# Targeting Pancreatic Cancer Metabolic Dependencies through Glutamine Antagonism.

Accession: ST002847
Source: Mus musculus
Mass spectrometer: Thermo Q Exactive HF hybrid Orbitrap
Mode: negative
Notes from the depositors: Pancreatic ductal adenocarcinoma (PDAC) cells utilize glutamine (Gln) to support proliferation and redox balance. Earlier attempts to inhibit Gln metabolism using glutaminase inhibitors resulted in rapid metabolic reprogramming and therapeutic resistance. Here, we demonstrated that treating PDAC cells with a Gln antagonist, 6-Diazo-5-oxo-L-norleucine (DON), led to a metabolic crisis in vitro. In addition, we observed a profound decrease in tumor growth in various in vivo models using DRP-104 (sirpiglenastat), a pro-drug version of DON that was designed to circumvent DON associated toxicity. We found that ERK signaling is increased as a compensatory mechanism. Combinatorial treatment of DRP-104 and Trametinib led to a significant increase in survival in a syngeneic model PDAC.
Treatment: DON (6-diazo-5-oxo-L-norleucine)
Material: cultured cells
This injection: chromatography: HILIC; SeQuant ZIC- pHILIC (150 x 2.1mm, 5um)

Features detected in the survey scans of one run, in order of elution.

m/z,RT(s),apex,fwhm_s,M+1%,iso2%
172.999,597,2.9e4,11,-,-
94.963,598,1.1e5,11,-,-
121.028,598,8.9e4,9,-,-
91.005,598,3.9e4,29,-,-
383.113,599,1.2e5,15,12,5
166.015,599,6.4e4,40,-,-
244.974,599,5.0e4,6,-,-
122.021,599,4.2e4,5,-,-
155.946,599,3.3e4,41,-,-
71.013,601,5.9e4,19,-,-
367.104,601,3.2e4,13,-,-
361.006,601,3.1e4,19,-,-
122.043,601,2.9e4,18,-,-
128.035,602,1.0e5,22,-,-
122.022,602,4.1e4,6,-,-
91.005,602,2.9e4,8,-,-
152.994,602,2.9e4,14,-,-
78.094,602,2.9e4,9,-,-
76.981,602,2.6e4,6,-,-
94.996,603,1.1e5,15,-,-
113.023,603,3.9e4,16,-,-
122.021,605,4.4e4,12,-,-
283.029,605,3.7e4,19,-,-
122.044,605,2.9e4,12,-,-
121.999,605,2.7e4,12,-,-
338.003,606,8.8e4,13,-,-
344.101,606,6.6e4,9,11,-
166.092,606,6.1e4,10,-,-
77.968,606,4.5e4,53,-,-
167.020,606,4.0e4,13,-,-
162.959,606,3.2e4,39,-,-
78.105,606,2.7e4,9,-,-
205.831,608,8.7e4,60,-,-
174.954,608,6.8e4,40,-,-
207.829,608,3.0e4,41,-,-
134.972,608,2.8e4,32,-,-
78.106,608,2.7e4,10,-,-
121.028,610,9.4e4,23,-,-
346.055,610,6.3e4,14,-,-
201.087,610,3.4e4,16,-,-
191.055,610,2.6e4,19,-,-
173.957,611,1.1e5,42,-,-
94.962,611,1.1e5,8,-,-
127.982,611,1.0e5,13,-,-
96.976,612,1.1e5,34,-,-
122.000,612,2.6e4,10,-,-
127.983,614,9.4e4,9,-,-
145.061,614,7.9e4,12,-,-
199.000,614,4.9e4,12,-,-
78.966,614,3.3e4,44,-,-
173.045,614,3.2e4,30,-,-
78.096,614,2.7e4,10,-,-
155.946,614,2.6e4,16,-,-
94.963,615,1.1e5,13,-,-
166.974,615,6.7e4,12,-,-
194.939,615,4.8e4,43,-,-
122.023,615,4.1e4,5,-,-
172.916,615,3.6e4,10,-,-
91.037,615,2.7e4,23,-,-
172.999,615,2.7e4,10,-,-
94.996,616,1.1e5,20,-,-
212.834,616,7.8e4,12,-,-
166.092,616,5.9e4,23,-,-
166.974,616,5.2e4,15,-,-
232.093,616,4.2e4,37,-,-
78.083,616,2.9e4,6,-,-
128.035,618,9.6e4,15,-,-
181.115,618,8.4e4,5,-,-
214.832,618,7.7e4,18,-,-
166.016,618,4.3e4,17,-,-
123.926,618,2.8e4,12,-,-
408.161,618,2.7e4,33,-,-
181.026,619,1.0e5,14,-,-
85.028,619,1.0e5,23,-,-
223.798,619,9.6e4,10,25,44
168.049,619,5.7e4,19,-,-
122.046,619,3.4e4,8,-,-
216.830,619,2.9e4,13,-,-
221.800,620,5.5e4,10,-,-
122.024,620,5.0e4,8,-,-
127.896,621,1.1e5,11,-,-
243.045,621,4.8e4,10,-,-
78.095,621,3.5e4,4,-,-
122.001,621,3.3e4,11,-,-
78.083,621,3.2e4,6,-,-
223.027,621,2.7e4,15,-,-
76.957,621,2.6e4,23,-,-
123.876,623,3.0e4,10,-,-
370.139,624,1.5e5,10,-,-
216.988,624,8.4e4,10,-,-
239.029,624,5.8e4,8,-,-
224.012,624,5.0e4,9,-,-
399.130,624,4.0e4,12,-,-
134.892,624,3.2e4,10,-,-
166.013,624,3.0e4,38,-,-
115.002,626,1.1e5,20,-,-
167.836,626,9.2e4,13,-,-
169.833,627,1.3e5,13,-,-
218.986,627,6.9e4,14,-,-
191.019,627,6.6e4,14,-,-
